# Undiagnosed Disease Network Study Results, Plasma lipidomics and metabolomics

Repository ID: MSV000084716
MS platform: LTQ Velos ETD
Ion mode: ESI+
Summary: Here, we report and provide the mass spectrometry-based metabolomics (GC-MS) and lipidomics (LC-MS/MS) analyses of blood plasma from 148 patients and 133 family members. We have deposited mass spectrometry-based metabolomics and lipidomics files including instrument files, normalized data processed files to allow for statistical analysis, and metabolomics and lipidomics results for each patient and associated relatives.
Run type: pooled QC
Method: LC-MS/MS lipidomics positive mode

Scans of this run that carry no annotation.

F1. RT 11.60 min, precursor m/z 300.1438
intense: 282.112,283.179,300.147
moderate: 109.019,149.189,162.101,167.976,170.959,204.937,212.062,221.168,239.214,242.204,254.192,259.011,264.131,268.184,270.026
faint: 81.006,122.102,136.009,142.088,168.999,199.025,216.036,236.058,237.191,244.046,246.974,255.169,267.161,271.124

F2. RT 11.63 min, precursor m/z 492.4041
intense: 133.086,152.950,173.856,204.980,212.092,222.991,287.788,317.105,322.819,323.229,330.073,344.675,371.659,372.164,373.143,381.374,382.189,407.795,418.224,432.669,474.191

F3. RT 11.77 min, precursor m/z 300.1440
intense: 254.162,282.300,283.140
moderate: 74.105,111.019,134.931,146.961,151.941,155.078,168.086,170.130,173.189,194.936,196.112,209.044,214.071,216.141,236.075,241.017,258.909,263.969,268.032,277.153
faint: 100.019,123.017,125.021,173.947,175.810,183.136,185.124,191.097,240.032,253.219,258.252,266.015,273.256

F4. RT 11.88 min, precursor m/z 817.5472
intense: 576.161,632.116
moderate: 219.054,575.541,688.235
faint: 687.413,800.558

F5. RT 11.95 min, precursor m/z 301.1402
intense: 301.143
faint: 95.085,106.064,121.101,133.101,135.117,147.117,161.132,175.148,189.163,219.211,240.232,245.079

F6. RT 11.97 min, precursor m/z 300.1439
intense: 282.284,283.230
moderate: 97.106,100.039,113.996,123.039,124.936,140.814,145.995,201.952,205.091,210.089,214.139,224.069,229.787,240.146,241.011,242.261,247.263,252.204,254.152,259.040,265.170
faint: 94.075,94.985,128.077,143.049,164.962,174.125,188.090,201.233,255.164,264.227,267.196

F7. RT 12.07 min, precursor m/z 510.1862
intense: 461.051
moderate: 237.024,238.048,238.993,460.237
faint: 313.031

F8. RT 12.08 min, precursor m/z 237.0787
intense: 104.094,219.181
moderate: 105.094,145.126,151.166,160.032,171.134,172.164,177.102,179.166,191.122,195.147,201.243,205.254,218.228
faint: 85.036,97.116,107.086,111.076,121.022,127.085,135.064,137.161,159.096,161.017,181.111,207.154,228.061

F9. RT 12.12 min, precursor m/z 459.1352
intense: 237.079
moderate: 163.061,221.084,281.051,355.070
faint: 149.045,181.071,239.095,285.010,299.062,403.203

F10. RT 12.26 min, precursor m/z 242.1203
intense: 182.131,224.209,225.157
moderate: 74.034,112.113,123.104,126.166,139.063,164.184,169.190,195.105,196.137,200.128,206.060,207.075,214.150
faint: 84.082,137.943,140.124,153.185,156.194,163.058,183.057,193.975,201.220,210.189

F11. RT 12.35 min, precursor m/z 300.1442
intense: 282.331,283.234
moderate: 103.122,127.986,141.100,167.154,168.873,212.089,218.078,232.274,234.105,242.036,247.093,254.026,256.111,257.794,263.911,265.306,271.167,284.105,290.085
faint: 79.049,80.891,123.075,132.131,136.122,152.125,153.112,155.107,156.054,159.044,171.082,173.196,208.100,215.160,241.198

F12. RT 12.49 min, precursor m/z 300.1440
intense: 159.050,282.061,283.121
moderate: 97.989,106.076,110.985,142.950,161.070,166.022,167.034,175.001,200.114,210.111,212.091,215.051,225.113,240.249,243.968,247.211,254.239,258.918,265.099,272.048,285.185,286.705
faint: 95.028,161.929,186.024,204.896,205.949,241.104,242.187,245.099,252.113,270.118,291.106

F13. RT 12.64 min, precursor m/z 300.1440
intense: 240.028,282.209,283.223
moderate: 114.089,123.157,127.101,137.024,137.871,152.032,157.149,165.138,170.098,198.898,212.173,215.058,236.094,242.301,246.991,264.212,270.184,272.113,284.053
faint: 150.929,183.089,238.232,242.942,245.252,254.184,258.018,260.213,262.985

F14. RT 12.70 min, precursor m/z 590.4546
intense: 572.420,573.324
moderate: 184.074,505.014,527.079,530.408,554.491,571.413
faint: 291.275,388.395,438.045,453.958,455.173,472.188,478.305,503.313,506.084,531.407,532.313,533.312,540.480,555.313,558.473

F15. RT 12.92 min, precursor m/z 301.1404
intense: 240.231,283.169
moderate: 108.043,119.124,133.129,161.022,171.015,175.129,189.229,207.170,241.088,243.115,245.168,273.150
faint: 121.042,123.151,154.979,165.023,180.213,201.163,205.257,213.271,221.278,227.868,239.131,259.118,260.126,265.032,269.174,271.097,272.231

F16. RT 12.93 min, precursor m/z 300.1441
intense: 282.217,283.164
moderate: 200.057,212.125,215.045,241.110,253.053,255.218,265.207,268.246
faint: 100.119,125.030,138.941,162.975,164.883,183.935,185.147,189.015,191.165,201.072,201.942,237.939,239.844,243.143,246.182,259.207

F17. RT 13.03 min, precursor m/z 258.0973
intense: 240.283,241.193
moderate: 127.031,164.957,167.945,171.108,198.016,199.125,212.146,214.977,216.144,222.166,223.224,226.194
faint: 81.070,100.038,131.143,158.013,163.976,173.026,174.178,185.074,195.167,197.167,201.094,213.074,217.026,232.956

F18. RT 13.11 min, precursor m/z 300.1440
intense: 282.192,283.184
moderate: 137.046,152.986,159.129,165.996,188.012,213.204,214.271,224.842,226.101,240.126,241.037,255.181
faint: 113.116,157.072,164.979,218.074,255.899,258.959,269.239

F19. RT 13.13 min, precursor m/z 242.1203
intense: 182.064,224.080,225.085
moderate: 168.139,169.080,170.064,180.227,184.182,196.109,200.042,200.976,206.211,214.073
faint: 97.989,108.891,110.035,112.042,139.083,142.915,149.111,150.822,153.981,161.050,164.066,166.206,198.156,208.188,209.881,215.968

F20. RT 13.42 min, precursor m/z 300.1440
intense: 282.135,283.111
moderate: 98.089,151.980,171.942,193.142,230.839,232.889,241.041,264.004,265.202,272.766
faint: 127.866,168.108,180.048,208.790,254.115,271.929

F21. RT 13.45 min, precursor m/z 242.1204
intense: 182.026,224.090
moderate: 108.030,128.078,135.139,168.079,168.947,179.000,185.085,196.118,199.927,214.181,225.157
faint: 80.954,100.054,117.083,123.096,125.126,137.151,138.185,153.979,160.866,177.114,198.243,206.160,212.166,223.194

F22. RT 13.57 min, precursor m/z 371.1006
intense: 266.999,285.010,355.070
moderate: 149.045,281.051,299.062
faint: 268.978,339.038

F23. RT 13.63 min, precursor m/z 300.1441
intense: 265.163,282.082,283.176
moderate: 106.095,128.058,147.184,168.121,189.050,205.151,223.247,239.996,241.005,254.145,258.230,259.043,264.141,272.239,284.702
faint: 100.138,111.110,123.031,137.180,165.157,169.849,176.138,197.115,207.267,225.080,255.243,268.308,283.912

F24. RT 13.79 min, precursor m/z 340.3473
intense: 305.253,323.268
moderate: 304.262,322.250
faint: 111.068,227.288,228.138,241.173,255.249,256.240,270.242,284.233,303.244

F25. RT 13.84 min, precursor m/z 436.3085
intense: 376.289,436.310
moderate: 394.299
faint: 98.975

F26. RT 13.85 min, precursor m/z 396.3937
intense: 160.006,172.006,174.021,186.022,200.038,214.054,242.083,298.145,376.288
moderate: 123.118,130.087,130.879,157.991,176.001,209.079,243.194,253.904,256.101,259.032,266.958,284.132,286.129,296.115,307.769,336.816,337.964,389.100

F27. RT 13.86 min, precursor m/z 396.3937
intense: 284.115,298.223,312.171,336.939,338.226,354.239,376.388,378.256,379.244
moderate: 123.036,125.084,172.029,186.050,193.167,194.010,197.128,200.011,222.897,228.174,242.059,256.198,265.146,267.225,270.094,272.041,273.214,279.219,296.103,297.275,310.851,313.287,323.209,326.249,335.818,341.121,360.334

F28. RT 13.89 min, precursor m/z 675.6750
intense: 184.073
moderate: 185.077,186.078,321.314,338.342
faint: 125.000,135.118,272.160,292.100,303.306,307.849,475.704,523.086,555.228

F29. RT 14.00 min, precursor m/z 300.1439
intense: 282.123,283.229
moderate: 105.853,137.069,144.132,158.992,168.099,199.006,204.182,210.060,215.034,226.284,240.133,241.216,254.140,256.112,257.040,265.303,284.282
faint: 113.983,140.941,173.960,181.043,193.100,202.093,271.082

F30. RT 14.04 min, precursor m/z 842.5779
intense: 757.226,772.411,781.783,783.502,797.123,798.850,806.891,825.288
moderate: 357.182,441.219,457.226,458.954,487.359,503.725,539.884,544.353,559.174,654.694,702.619,706.510,729.126,738.812,747.964,750.525,762.370,785.079,796.513,799.918,816.952,834.282
faint: 778.552,787.376,822.934

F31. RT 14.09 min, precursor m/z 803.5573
intense: 219.093,220.100
moderate: 203.118,221.092,730.331,785.760,786.411
faint: 204.056,561.230,562.177,729.280,784.869

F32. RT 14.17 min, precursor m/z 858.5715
intense: 640.195,722.115,773.057,774.118,798.421,799.497,840.447,841.594
moderate: 238.971,335.281,352.761,422.110,470.361,500.242,604.251,654.154,674.600,686.661,696.096,713.533,715.403,726.443,727.344,729.472,742.853,744.757,756.503,758.396,765.378,770.621,797.480,800.455,822.429,826.596,828.354,829.046

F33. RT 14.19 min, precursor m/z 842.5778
intense: 756.999,757.647,824.273,825.245
moderate: 207.845,537.232,557.254,701.865,711.879,724.084,769.459,781.075,806.618,808.266
faint: 486.175,624.975,699.554,702.584,713.342

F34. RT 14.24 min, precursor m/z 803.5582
intense: 184.073,219.174,220.178
moderate: 185.077,221.180
faint: 91.103,190.212,234.059,238.282,412.405,435.127,537.188,585.892,721.248

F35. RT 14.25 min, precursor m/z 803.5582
intense: 219.138,220.112,786.497
moderate: 184.082,203.071,221.119,413.301,730.388,785.587
faint: 204.137,560.119,561.257,673.214,715.425,718.200,728.490,729.657,745.196,771.486,784.837

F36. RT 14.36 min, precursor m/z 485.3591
intense: 425.188,467.290,468.293
moderate: 176.946,184.067,189.048,219.150,235.256,291.321,293.062,302.301,313.203,353.147,355.176,359.215,367.205,397.293,399.918,401.220,411.297,413.875,426.261,427.153,428.299,439.290,442.349,443.319,444.385,457.441,466.400,469.402,475.788,476.576
faint: 365.171,407.308,477.420

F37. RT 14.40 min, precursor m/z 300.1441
intense: 265.240,282.220,283.247
moderate: 96.057,98.130,119.026,151.870,167.186,168.127,178.871,185.915,188.945,211.050,237.167,240.047,241.080,244.799,258.247,271.157
faint: 169.176,175.147,223.119,225.240,259.060,268.275,272.194

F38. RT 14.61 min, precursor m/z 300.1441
intense: 254.049,282.285,283.169
moderate: 83.016,112.038,114.014,139.922,147.109,168.073,176.942,204.060,211.189,215.104,225.889,237.070,239.169,240.002,240.976,242.176,258.181
faint: 158.915,212.095,223.192,277.290

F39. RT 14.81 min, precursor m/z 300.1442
intense: 282.211,283.258
moderate: 114.020,123.986,154.170,160.092,168.158,186.120,208.083,237.110,239.848,241.963,258.119,268.200
faint: 98.041,109.985,111.119,117.119,118.109,139.038,141.145,155.080,157.960,163.138,195.169,200.080,202.113,212.243,216.132,245.077,271.994

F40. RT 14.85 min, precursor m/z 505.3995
intense: 487.398,496.991
moderate: 283.217,362.432,363.282,417.335,420.071,431.311,445.368,469.482,488.402,505.406
faint: 123.073,136.980,179.191,211.208,251.250,265.165,271.218,355.878,361.324,373.194,375.373,391.220,395.319,401.358,407.292,421.006,423.286,429.341,447.304,459.734,461.405,463.415,477.535,486.520
